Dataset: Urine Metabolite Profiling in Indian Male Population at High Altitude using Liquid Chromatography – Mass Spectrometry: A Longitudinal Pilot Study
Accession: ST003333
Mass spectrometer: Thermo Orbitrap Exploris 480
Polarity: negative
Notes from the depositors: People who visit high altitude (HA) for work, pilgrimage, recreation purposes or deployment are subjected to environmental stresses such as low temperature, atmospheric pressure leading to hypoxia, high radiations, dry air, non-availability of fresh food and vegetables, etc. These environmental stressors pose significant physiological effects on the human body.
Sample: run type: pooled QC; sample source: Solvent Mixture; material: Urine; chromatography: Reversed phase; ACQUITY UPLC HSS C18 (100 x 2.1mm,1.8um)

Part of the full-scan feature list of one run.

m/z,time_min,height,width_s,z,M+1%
635.1263,4.13,5.0e6,4,-,-
401.1071,4.13,3.8e6,6,1,24
777.2427,4.13,3.3e6,5,-,-
425.0380,4.13,3.2e6,5,-,-
143.0708,4.13,3.0e6,3,-,-
661.1601,4.13,2.8e6,5,-,-
379.0630,4.13,2.7e6,6,-,-
737.1520,4.13,1.9e6,4,-,-
327.0644,4.15,1.0e7,4,1,12
198.0222,4.15,5.4e6,5,-,-
171.0656,4.15,4.9e6,5,-,-
127.0761,4.15,3.1e6,4,-,-
480.0657,4.15,2.8e6,4,-,-
169.0499,4.15,2.3e6,8,-,-
279.0532,4.15,2.0e6,5,-,-
143.0709,4.16,9.1e6,3,-,-
234.9731,4.16,7.3e6,5,-,-
272.1029,4.16,5.9e6,4,-,-
407.0273,4.16,5.8e6,5,1,16
156.0660,4.16,5.5e6,3,-,-
586.0851,4.16,3.5e6,4,-,-
288.0171,4.16,2.0e6,5,-,-
158.0817,4.18,1.5e7,5,1,10
643.1286,4.18,5.5e6,4,-,-
264.0899,4.18,5.0e6,6,-,-
618.1109,4.18,3.9e6,4,-,-
300.1441,4.18,2.7e6,6,-,-
588.0947,4.18,2.1e6,4,-,-
188.0920,4.20,9.5e6,3,-,-
126.0305,4.20,8.5e6,13,-,-
275.1125,4.20,7.2e6,5,1,17
354.0815,4.20,4.8e6,4,1,18
319.1386,4.20,4.3e6,6,-,-
489.0259,4.20,4.3e6,4,-,-
360.1397,4.20,4.1e6,6,-,-
457.1556,4.20,4.0e6,5,-,-
151.0606,4.20,3.7e6,30,-,-
415.1229,4.20,3.2e6,5,-,-
305.0802,4.20,3.2e6,5,-,-
342.1291,4.20,3.1e6,5,-,-
195.0404,4.20,3.0e6,5,-,-
245.1384,4.20,3.0e6,11,-,-
207.0766,4.20,2.6e6,4,-,-
680.1838,4.20,2.2e6,5,-,-
203.0553,4.20,1.9e6,6,-,-
335.0429,4.21,1.4e7,5,-,-
355.0655,4.21,1.2e7,5,1,14
197.8071,4.21,8.1e6,6,-,-
393.1386,4.21,6.2e6,5,1,21
521.0520,4.21,6.1e6,4,-,-
327.0708,4.21,5.7e6,6,1,15
616.0954,4.21,4.3e6,4,-,-
180.0657,4.21,4.2e6,6,-,-
187.0968,4.21,4.1e6,19,-,-
389.1067,4.21,4.0e6,9,1,19
165.0426,4.21,3.8e6,4,-,-
339.9786,4.21,3.1e6,4,-,-
116.0350,4.21,3.1e6,6,-,-
248.9700,4.21,2.6e6,15,-,-
261.0218,4.21,2.6e6,4,-,-
543.0339,4.21,2.5e6,4,-,-
175.0605,4.21,2.5e6,7,-,-
181.0710,4.21,2.4e6,28,-,-
150.0555,4.23,1.4e7,3,1,19
101.0606,4.23,5.2e6,7,-,-
197.0447,4.23,4.8e6,5,-,-
123.0447,4.23,4.2e6,4,-,-
232.0275,4.23,3.3e6,5,-,-
403.1227,4.23,2.9e6,5,-,-
313.0917,4.23,2.9e6,4,-,-
302.1233,4.23,2.3e6,4,-,-
524.0152,4.23,2.3e6,4,-,-
326.9474,4.23,1.9e6,4,-,-
383.1445,4.23,1.9e6,5,-,-
566.1492,4.25,1.3e7,4,1,25
186.9812,4.25,9.7e6,6,-,-
229.1184,4.25,8.8e6,5,-,-
392.0970,4.25,6.1e6,6,1,23
487.1007,4.25,5.0e6,5,-,-
373.0759,4.25,4.3e6,6,-,-
455.0748,4.25,2.7e6,4,-,-
183.0291,4.25,2.2e6,6,-,-
508.1440,4.25,2.2e6,6,-,-
295.1651,4.25,2.1e6,7,-,-
279.1073,4.25,2.0e6,5,-,-
394.1337,4.25,2.0e6,4,-,-
399.0915,4.26,1.1e7,4,-,-
212.0014,4.26,1.0e7,5,1,10
371.0538,4.26,6.2e6,4,-,-
395.0272,4.26,4.7e6,6,-,-
366.1290,4.26,3.9e6,5,-,-
361.1489,4.26,3.1e6,7,-,-
247.9903,4.26,2.7e6,6,-,-
227.1028,4.26,2.5e6,6,-,-
300.0511,4.26,2.4e6,5,-,-
380.0606,4.26,2.4e6,4,-,-
490.1670,4.26,2.2e6,4,-,-
411.0792,4.26,2.1e6,4,-,-
226.3908,4.26,2.0e6,9,-,-
279.0974,4.28,1.7e7,5,1,14
